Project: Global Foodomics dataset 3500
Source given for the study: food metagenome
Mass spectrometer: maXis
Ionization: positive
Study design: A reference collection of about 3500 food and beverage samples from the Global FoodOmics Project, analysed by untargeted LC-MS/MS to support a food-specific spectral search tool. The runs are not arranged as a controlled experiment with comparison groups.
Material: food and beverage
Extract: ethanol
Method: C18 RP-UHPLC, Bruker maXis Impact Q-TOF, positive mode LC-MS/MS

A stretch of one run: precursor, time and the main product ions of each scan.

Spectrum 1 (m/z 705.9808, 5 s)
* x = 602.039 RelativeIntensity = 8
* x = 622.031 RelativeIntensity = 5
* x = 644.007 RelativeIntensity = 100
* x = 645.013 RelativeIntensity = 11
* x = 685.992 RelativeIntensity = 7
* x = 705.978 RelativeIntensity = 32

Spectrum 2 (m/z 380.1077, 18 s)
* x = 146.022 RelativeIntensity = 3
* x = 155.028 RelativeIntensity = 8
* x = 161.028 RelativeIntensity = 3
* x = 170.033 RelativeIntensity = 4
* x = 170.997 RelativeIntensity = 3
* x = 182.033 RelativeIntensity = 3
* x = 191.038 RelativeIntensity = 10
* x = 200.044 RelativeIntensity = 28
* x = 203.052 RelativeIntensity = 100
* x = 204.056 RelativeIntensity = 4

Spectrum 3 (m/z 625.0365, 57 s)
* x = 393.971 RelativeIntensity = 3
* x = 455.988 RelativeIntensity = 2
* x = 475.994 RelativeIntensity = 2
* x = 477.990 RelativeIntensity = 4
* x = 540.006 RelativeIntensity = 11
* x = 558.017 RelativeIntensity = 4
* x = 622.029 RelativeIntensity = 100
* x = 623.032 RelativeIntensity = 18

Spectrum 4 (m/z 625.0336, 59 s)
* x = 393.970 RelativeIntensity = 2
* x = 455.987 RelativeIntensity = 2
* x = 475.993 RelativeIntensity = 2
* x = 477.990 RelativeIntensity = 4
* x = 540.006 RelativeIntensity = 11
* x = 558.017 RelativeIntensity = 3
* x = 622.029 RelativeIntensity = 100
* x = 623.032 RelativeIntensity = 17

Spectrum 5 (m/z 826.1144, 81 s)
* x = 188.069 RelativeIntensity = 31
* x = 189.073 RelativeIntensity = 6
* x = 203.052 RelativeIntensity = 21
* x = 205.098 RelativeIntensity = 10
* x = 249.062 RelativeIntensity = 4
* x = 539.997 RelativeIntensity = 3
* x = 622.030 RelativeIntensity = 100
* x = 623.033 RelativeIntensity = 23
* x = 644.012 RelativeIntensity = 16
* x = 645.011 RelativeIntensity = 6

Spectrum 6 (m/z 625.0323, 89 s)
* x = 393.971 RelativeIntensity = 2
* x = 455.987 RelativeIntensity = 2
* x = 475.994 RelativeIntensity = 2
* x = 477.989 RelativeIntensity = 4
* x = 540.006 RelativeIntensity = 12
* x = 558.016 RelativeIntensity = 4
* x = 622.029 RelativeIntensity = 100
* x = 623.031 RelativeIntensity = 18

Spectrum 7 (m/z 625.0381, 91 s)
* x = 393.971 RelativeIntensity = 3
* x = 455.987 RelativeIntensity = 2
* x = 475.994 RelativeIntensity = 3
* x = 477.990 RelativeIntensity = 4
* x = 540.006 RelativeIntensity = 12
* x = 558.016 RelativeIntensity = 4
* x = 622.029 RelativeIntensity = 100
* x = 623.031 RelativeIntensity = 18

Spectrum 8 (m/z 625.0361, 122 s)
* x = 393.970 RelativeIntensity = 2
* x = 455.987 RelativeIntensity = 2
* x = 475.995 RelativeIntensity = 2
* x = 477.989 RelativeIntensity = 4
* x = 540.006 RelativeIntensity = 10
* x = 558.017 RelativeIntensity = 3
* x = 622.029 RelativeIntensity = 100
* x = 623.031 RelativeIntensity = 18

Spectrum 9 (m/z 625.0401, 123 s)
* x = 393.969 RelativeIntensity = 3
* x = 475.995 RelativeIntensity = 2
* x = 477.989 RelativeIntensity = 5
* x = 540.006 RelativeIntensity = 12
* x = 558.017 RelativeIntensity = 4
* x = 622.029 RelativeIntensity = 100
* x = 623.032 RelativeIntensity = 18

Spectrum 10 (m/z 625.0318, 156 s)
* x = 393.970 RelativeIntensity = 3
* x = 455.987 RelativeIntensity = 2
* x = 475.994 RelativeIntensity = 3
* x = 477.989 RelativeIntensity = 4
* x = 540.006 RelativeIntensity = 12
* x = 558.017 RelativeIntensity = 4
* x = 622.029 RelativeIntensity = 100
* x = 623.032 RelativeIntensity = 18

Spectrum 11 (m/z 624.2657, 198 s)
* x = 393.971 RelativeIntensity = 2
* x = 475.994 RelativeIntensity = 3
* x = 477.989 RelativeIntensity = 4
* x = 540.006 RelativeIntensity = 10
* x = 558.018 RelativeIntensity = 3
* x = 622.029 RelativeIntensity = 100

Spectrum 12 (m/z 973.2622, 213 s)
* x = 301.070 RelativeIntensity = 100
* x = 302.074 RelativeIntensity = 16
* x = 303.077 RelativeIntensity = 3
* x = 331.082 RelativeIntensity = 28
* x = 332.084 RelativeIntensity = 3
* x = 463.124 RelativeIntensity = 55
* x = 464.128 RelativeIntensity = 14
* x = 465.126 RelativeIntensity = 3
* x = 493.134 RelativeIntensity = 12
* x = 494.136 RelativeIntensity = 3

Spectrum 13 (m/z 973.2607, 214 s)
* x = 301.071 RelativeIntensity = 100
* x = 302.075 RelativeIntensity = 18
* x = 331.081 RelativeIntensity = 26
* x = 332.085 RelativeIntensity = 5
* x = 463.124 RelativeIntensity = 58
* x = 464.129 RelativeIntensity = 12
* x = 465.132 RelativeIntensity = 3
* x = 485.112 RelativeIntensity = 5
* x = 493.132 RelativeIntensity = 12
* x = 515.119 RelativeIntensity = 3

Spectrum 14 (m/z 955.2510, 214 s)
* x = 301.071 RelativeIntensity = 69
* x = 302.073 RelativeIntensity = 17
* x = 303.077 RelativeIntensity = 5
* x = 331.081 RelativeIntensity = 100
* x = 332.086 RelativeIntensity = 21
* x = 333.087 RelativeIntensity = 6
* x = 463.120 RelativeIntensity = 31
* x = 464.129 RelativeIntensity = 10
* x = 493.131 RelativeIntensity = 41
* x = 494.140 RelativeIntensity = 9

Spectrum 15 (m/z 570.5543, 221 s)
* x = 301.073 RelativeIntensity = 35
* x = 339.025 RelativeIntensity = 19
* x = 341.066 RelativeIntensity = 22
* x = 357.027 RelativeIntensity = 85
* x = 363.042 RelativeIntensity = 60
* x = 375.040 RelativeIntensity = 100
* x = 393.051 RelativeIntensity = 49
* x = 503.116 RelativeIntensity = 52
* x = 525.099 RelativeIntensity = 16
* x = 540.016 RelativeIntensity = 24

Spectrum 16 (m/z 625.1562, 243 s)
* x = 301.070 RelativeIntensity = 4
* x = 393.971 RelativeIntensity = 3
* x = 455.988 RelativeIntensity = 3
* x = 475.994 RelativeIntensity = 3
* x = 477.990 RelativeIntensity = 5
* x = 540.007 RelativeIntensity = 13
* x = 541.010 RelativeIntensity = 2
* x = 558.018 RelativeIntensity = 4
* x = 622.029 RelativeIntensity = 100
* x = 623.032 RelativeIntensity = 21

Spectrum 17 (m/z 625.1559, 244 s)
* x = 301.071 RelativeIntensity = 8
* x = 393.970 RelativeIntensity = 3
* x = 455.988 RelativeIntensity = 3
* x = 475.994 RelativeIntensity = 3
* x = 477.989 RelativeIntensity = 5
* x = 540.006 RelativeIntensity = 14
* x = 541.010 RelativeIntensity = 2
* x = 558.017 RelativeIntensity = 5
* x = 622.029 RelativeIntensity = 100
* x = 623.033 RelativeIntensity = 22

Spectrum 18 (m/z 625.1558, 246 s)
* x = 301.071 RelativeIntensity = 23
* x = 302.074 RelativeIntensity = 5
* x = 393.972 RelativeIntensity = 3
* x = 455.989 RelativeIntensity = 3
* x = 475.993 RelativeIntensity = 3
* x = 477.990 RelativeIntensity = 5
* x = 540.006 RelativeIntensity = 13
* x = 558.018 RelativeIntensity = 5
* x = 622.029 RelativeIntensity = 100
* x = 623.032 RelativeIntensity = 21

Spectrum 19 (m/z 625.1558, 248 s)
* x = 301.071 RelativeIntensity = 13
* x = 302.074 RelativeIntensity = 3
* x = 393.971 RelativeIntensity = 3
* x = 455.987 RelativeIntensity = 3
* x = 475.995 RelativeIntensity = 3
* x = 477.990 RelativeIntensity = 5
* x = 540.006 RelativeIntensity = 13
* x = 558.017 RelativeIntensity = 4
* x = 622.029 RelativeIntensity = 100
* x = 623.031 RelativeIntensity = 22

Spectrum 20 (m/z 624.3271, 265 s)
* x = 393.971 RelativeIntensity = 2
* x = 455.988 RelativeIntensity = 2
* x = 475.994 RelativeIntensity = 3
* x = 477.990 RelativeIntensity = 4
* x = 540.006 RelativeIntensity = 10
* x = 558.018 RelativeIntensity = 4
* x = 622.029 RelativeIntensity = 100

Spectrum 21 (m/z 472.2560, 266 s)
* x = 89.058 RelativeIntensity = 6
* x = 133.085 RelativeIntensity = 11
* x = 231.121 RelativeIntensity = 5
* x = 233.072 RelativeIntensity = 5
* x = 472.257 RelativeIntensity = 100

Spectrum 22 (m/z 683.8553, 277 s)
* x = 120.080 RelativeIntensity = 69
* x = 129.101 RelativeIntensity = 35
* x = 217.133 RelativeIntensity = 27
* x = 219.148 RelativeIntensity = 100
* x = 220.152 RelativeIntensity = 25
* x = 227.101 RelativeIntensity = 37
* x = 245.127 RelativeIntensity = 18
* x = 247.144 RelativeIntensity = 55
* x = 318.182 RelativeIntensity = 20
* x = 326.170 RelativeIntensity = 40

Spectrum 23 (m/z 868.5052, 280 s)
* x = 135.003 RelativeIntensity = 3
* x = 868.506 RelativeIntensity = 100

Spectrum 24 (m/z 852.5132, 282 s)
* x = 852.388 RelativeIntensity = 1
* x = 852.511 RelativeIntensity = 100

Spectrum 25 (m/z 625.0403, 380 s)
* x = 393.970 RelativeIntensity = 2
* x = 475.994 RelativeIntensity = 2
* x = 477.991 RelativeIntensity = 4
* x = 540.006 RelativeIntensity = 10
* x = 558.016 RelativeIntensity = 3
* x = 622.029 RelativeIntensity = 100
* x = 623.032 RelativeIntensity = 19

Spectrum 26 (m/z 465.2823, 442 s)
* x = 198.963 RelativeIntensity = 11
* x = 242.957 RelativeIntensity = 10
* x = 311.091 RelativeIntensity = 7
* x = 355.079 RelativeIntensity = 9
* x = 361.201 RelativeIntensity = 5
* x = 465.283 RelativeIntensity = 100

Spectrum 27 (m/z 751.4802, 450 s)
* x = 184.072 RelativeIntensity = 9
* x = 227.195 RelativeIntensity = 3
* x = 751.484 RelativeIntensity = 100

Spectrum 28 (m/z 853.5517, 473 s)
* x = 283.023 RelativeIntensity = 5
* x = 782.577 RelativeIntensity = 3
* x = 851.448 RelativeIntensity = 3
* x = 853.553 RelativeIntensity = 100

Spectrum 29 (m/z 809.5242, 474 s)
* x = 86.096 RelativeIntensity = 2
* x = 146.982 RelativeIntensity = 2
* x = 184.073 RelativeIntensity = 84
* x = 185.075 RelativeIntensity = 3
* x = 227.200 RelativeIntensity = 3
* x = 228.203 RelativeIntensity = 2
* x = 623.498 RelativeIntensity = 3
* x = 806.560 RelativeIntensity = 4
* x = 807.572 RelativeIntensity = 2
* x = 809.523 RelativeIntensity = 100

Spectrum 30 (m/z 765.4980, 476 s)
* x = 137.060 RelativeIntensity = 1
* x = 184.073 RelativeIntensity = 16
* x = 185.074 RelativeIntensity = 4
* x = 186.076 RelativeIntensity = 1
* x = 228.204 RelativeIntensity = 2
* x = 313.270 RelativeIntensity = 2
* x = 521.295 RelativeIntensity = 1
* x = 762.592 RelativeIntensity = 2
* x = 765.497 RelativeIntensity = 100

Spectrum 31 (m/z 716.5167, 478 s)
* x = 103.074 RelativeIntensity = 9
* x = 184.073 RelativeIntensity = 14
* x = 227.202 RelativeIntensity = 100
* x = 228.205 RelativeIntensity = 35
* x = 308.303 RelativeIntensity = 8
* x = 716.513 RelativeIntensity = 8

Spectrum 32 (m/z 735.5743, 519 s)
* x = 184.073 RelativeIntensity = 100
* x = 185.078 RelativeIntensity = 4
* x = 306.275 RelativeIntensity = 3
* x = 379.284 RelativeIntensity = 53
* x = 380.287 RelativeIntensity = 13
* x = 381.293 RelativeIntensity = 4
* x = 565.520 RelativeIntensity = 8
* x = 566.534 RelativeIntensity = 5
* x = 732.550 RelativeIntensity = 9
* x = 733.546 RelativeIntensity = 5

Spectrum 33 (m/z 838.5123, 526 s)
* x = 146.983 RelativeIntensity = 16
* x = 184.073 RelativeIntensity = 100
* x = 575.504 RelativeIntensity = 47
* x = 576.503 RelativeIntensity = 13
* x = 597.484 RelativeIntensity = 17
* x = 598.484 RelativeIntensity = 11
* x = 657.578 RelativeIntensity = 25
* x = 721.484 RelativeIntensity = 31
* x = 780.554 RelativeIntensity = 69
* x = 781.561 RelativeIntensity = 22

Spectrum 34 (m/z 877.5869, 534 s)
* x = 146.980 RelativeIntensity = 6
* x = 283.019 RelativeIntensity = 5
* x = 286.990 RelativeIntensity = 11
* x = 780.550 RelativeIntensity = 5
* x = 809.573 RelativeIntensity = 5
* x = 873.691 RelativeIntensity = 4
* x = 877.586 RelativeIntensity = 100

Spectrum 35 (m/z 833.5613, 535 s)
* x = 184.072 RelativeIntensity = 71
* x = 575.502 RelativeIntensity = 37
* x = 576.505 RelativeIntensity = 11
* x = 597.479 RelativeIntensity = 10
* x = 647.497 RelativeIntensity = 13
* x = 721.486 RelativeIntensity = 11
* x = 771.493 RelativeIntensity = 13
* x = 780.547 RelativeIntensity = 25
* x = 830.556 RelativeIntensity = 13
* x = 833.559 RelativeIntensity = 100

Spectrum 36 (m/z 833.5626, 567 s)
* x = 86.097 RelativeIntensity = 11
* x = 184.072 RelativeIntensity = 100
* x = 575.501 RelativeIntensity = 13
* x = 576.506 RelativeIntensity = 7
* x = 651.534 RelativeIntensity = 6
* x = 771.497 RelativeIntensity = 12
* x = 780.560 RelativeIntensity = 8
* x = 830.548 RelativeIntensity = 7
* x = 831.566 RelativeIntensity = 8
* x = 833.559 RelativeIntensity = 26

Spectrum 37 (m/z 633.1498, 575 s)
* x = 223.064 RelativeIntensity = 5
* x = 285.009 RelativeIntensity = 3
* x = 299.074 RelativeIntensity = 4
* x = 355.071 RelativeIntensity = 5
* x = 356.073 RelativeIntensity = 6
* x = 357.067 RelativeIntensity = 11
* x = 358.068 RelativeIntensity = 4
* x = 359.028 RelativeIntensity = 3
* x = 373.092 RelativeIntensity = 2
* x = 633.149 RelativeIntensity = 100

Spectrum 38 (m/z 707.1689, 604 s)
* x = 184.072 RelativeIntensity = 10
* x = 223.062 RelativeIntensity = 4
* x = 225.058 RelativeIntensity = 3
* x = 281.052 RelativeIntensity = 3
* x = 355.070 RelativeIntensity = 7
* x = 357.067 RelativeIntensity = 6
* x = 361.023 RelativeIntensity = 3
* x = 371.102 RelativeIntensity = 2
* x = 431.084 RelativeIntensity = 2
* x = 707.168 RelativeIntensity = 100

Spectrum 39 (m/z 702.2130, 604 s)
* x = 184.073 RelativeIntensity = 30
* x = 223.064 RelativeIntensity = 46
* x = 225.041 RelativeIntensity = 23
* x = 285.011 RelativeIntensity = 22
* x = 299.062 RelativeIntensity = 22
* x = 341.014 RelativeIntensity = 23
* x = 355.069 RelativeIntensity = 100
* x = 356.071 RelativeIntensity = 36
* x = 359.029 RelativeIntensity = 34
* x = 371.101 RelativeIntensity = 29

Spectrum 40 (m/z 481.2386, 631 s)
* x = 225.229 RelativeIntensity = 12
* x = 226.216 RelativeIntensity = 82
* x = 227.218 RelativeIntensity = 7
* x = 243.242 RelativeIntensity = 14
* x = 281.294 RelativeIntensity = 13
* x = 282.278 RelativeIntensity = 100
* x = 283.286 RelativeIntensity = 19
* x = 299.305 RelativeIntensity = 14
* x = 310.312 RelativeIntensity = 9
* x = 481.245 RelativeIntensity = 6

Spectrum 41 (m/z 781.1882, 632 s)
* x = 146.981 RelativeIntensity = 6
* x = 184.072 RelativeIntensity = 44
* x = 223.063 RelativeIntensity = 7
* x = 283.047 RelativeIntensity = 6
* x = 355.070 RelativeIntensity = 14
* x = 356.071 RelativeIntensity = 13
* x = 357.068 RelativeIntensity = 14
* x = 371.099 RelativeIntensity = 6
* x = 373.099 RelativeIntensity = 7
* x = 781.188 RelativeIntensity = 100

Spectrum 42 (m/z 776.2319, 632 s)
* x = 184.073 RelativeIntensity = 54
* x = 223.062 RelativeIntensity = 37
* x = 281.051 RelativeIntensity = 25
* x = 299.062 RelativeIntensity = 34
* x = 355.070 RelativeIntensity = 100
* x = 356.069 RelativeIntensity = 36
* x = 357.068 RelativeIntensity = 22
* x = 359.028 RelativeIntensity = 28
* x = 371.099 RelativeIntensity = 30
* x = 429.088 RelativeIntensity = 29

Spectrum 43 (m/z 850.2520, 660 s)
* x = 281.051 RelativeIntensity = 18
* x = 299.061 RelativeIntensity = 22
* x = 341.017 RelativeIntensity = 18
* x = 355.069 RelativeIntensity = 100
* x = 356.071 RelativeIntensity = 28
* x = 357.068 RelativeIntensity = 16
* x = 359.028 RelativeIntensity = 24
* x = 371.101 RelativeIntensity = 31
* x = 372.101 RelativeIntensity = 15
* x = 429.089 RelativeIntensity = 19

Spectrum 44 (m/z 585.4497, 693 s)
* x = 123.040 RelativeIntensity = 6
* x = 137.056 RelativeIntensity = 5
* x = 181.082 RelativeIntensity = 5
* x = 209.077 RelativeIntensity = 4
* x = 253.102 RelativeIntensity = 4
* x = 281.133 RelativeIntensity = 3
* x = 343.173 RelativeIntensity = 3
* x = 529.390 RelativeIntensity = 5
* x = 582.379 RelativeIntensity = 4
* x = 585.449 RelativeIntensity = 100

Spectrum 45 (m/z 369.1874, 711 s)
* x = 181.081 RelativeIntensity = 80
* x = 226.223 RelativeIntensity = 34
* x = 237.110 RelativeIntensity = 100
* x = 255.119 RelativeIntensity = 35
* x = 367.175 RelativeIntensity = 49
* x = 369.188 RelativeIntensity = 44

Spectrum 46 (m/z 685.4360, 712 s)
* x = 685.436 RelativeIntensity = 100

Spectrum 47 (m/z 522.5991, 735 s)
* x = 123.039 RelativeIntensity = 4
* x = 137.054 RelativeIntensity = 4
* x = 193.083 RelativeIntensity = 4
* x = 216.920 RelativeIntensity = 4
* x = 235.133 RelativeIntensity = 3
* x = 237.107 RelativeIntensity = 3
* x = 293.137 RelativeIntensity = 5
* x = 295.116 RelativeIntensity = 4
* x = 519.362 RelativeIntensity = 5
* x = 522.598 RelativeIntensity = 100

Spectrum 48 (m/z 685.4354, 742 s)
* x = 137.057 RelativeIntensity = 5
* x = 179.066 RelativeIntensity = 6
* x = 181.081 RelativeIntensity = 6
* x = 237.105 RelativeIntensity = 6
* x = 238.114 RelativeIntensity = 5
* x = 243.942 RelativeIntensity = 5
* x = 267.120 RelativeIntensity = 5
* x = 683.431 RelativeIntensity = 7
* x = 683.634 RelativeIntensity = 7
* x = 685.437 RelativeIntensity = 100

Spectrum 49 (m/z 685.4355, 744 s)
* x = 101.068 RelativeIntensity = 5
* x = 123.039 RelativeIntensity = 7
* x = 163.073 RelativeIntensity = 5
* x = 165.051 RelativeIntensity = 5
* x = 193.081 RelativeIntensity = 5
* x = 197.080 RelativeIntensity = 9
* x = 683.359 RelativeIntensity = 6
* x = 683.434 RelativeIntensity = 8
* x = 683.622 RelativeIntensity = 5
* x = 685.437 RelativeIntensity = 100

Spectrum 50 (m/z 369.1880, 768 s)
* x = 123.040 RelativeIntensity = 36
* x = 132.986 RelativeIntensity = 35
* x = 179.104 RelativeIntensity = 24
* x = 181.084 RelativeIntensity = 41
* x = 183.062 RelativeIntensity = 26
* x = 237.108 RelativeIntensity = 100
* x = 253.141 RelativeIntensity = 23
* x = 295.151 RelativeIntensity = 21
* x = 309.163 RelativeIntensity = 32
* x = 367.174 RelativeIntensity = 46

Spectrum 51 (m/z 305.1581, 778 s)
* x = 167.992 RelativeIntensity = 5
* x = 212.235 RelativeIntensity = 8
* x = 249.148 RelativeIntensity = 4
* x = 303.135 RelativeIntensity = 14
* x = 305.158 RelativeIntensity = 100

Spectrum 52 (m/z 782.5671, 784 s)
* x = 124.088 RelativeIntensity = 6
* x = 146.981 RelativeIntensity = 100
* x = 184.073 RelativeIntensity = 33
* x = 577.521 RelativeIntensity = 27
* x = 578.517 RelativeIntensity = 12
* x = 599.502 RelativeIntensity = 51
* x = 600.501 RelativeIntensity = 24
* x = 723.495 RelativeIntensity = 41
* x = 724.497 RelativeIntensity = 21
* x = 782.568 RelativeIntensity = 92

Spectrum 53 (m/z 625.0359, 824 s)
* x = 393.971 RelativeIntensity = 2
* x = 455.988 RelativeIntensity = 2
* x = 475.993 RelativeIntensity = 2
* x = 477.989 RelativeIntensity = 4
* x = 540.005 RelativeIntensity = 11
* x = 558.017 RelativeIntensity = 4
* x = 622.028 RelativeIntensity = 100
* x = 623.032 RelativeIntensity = 18

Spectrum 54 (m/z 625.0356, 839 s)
* x = 393.971 RelativeIntensity = 2
* x = 475.995 RelativeIntensity = 3
* x = 477.990 RelativeIntensity = 4
* x = 540.006 RelativeIntensity = 11
* x = 558.016 RelativeIntensity = 4
* x = 622.028 RelativeIntensity = 100
* x = 623.031 RelativeIntensity = 19

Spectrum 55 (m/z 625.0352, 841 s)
* x = 393.971 RelativeIntensity = 3
* x = 455.988 RelativeIntensity = 2
* x = 475.994 RelativeIntensity = 2
* x = 477.989 RelativeIntensity = 4
* x = 540.006 RelativeIntensity = 11
* x = 558.016 RelativeIntensity = 4
* x = 622.029 RelativeIntensity = 100
* x = 623.031 RelativeIntensity = 18
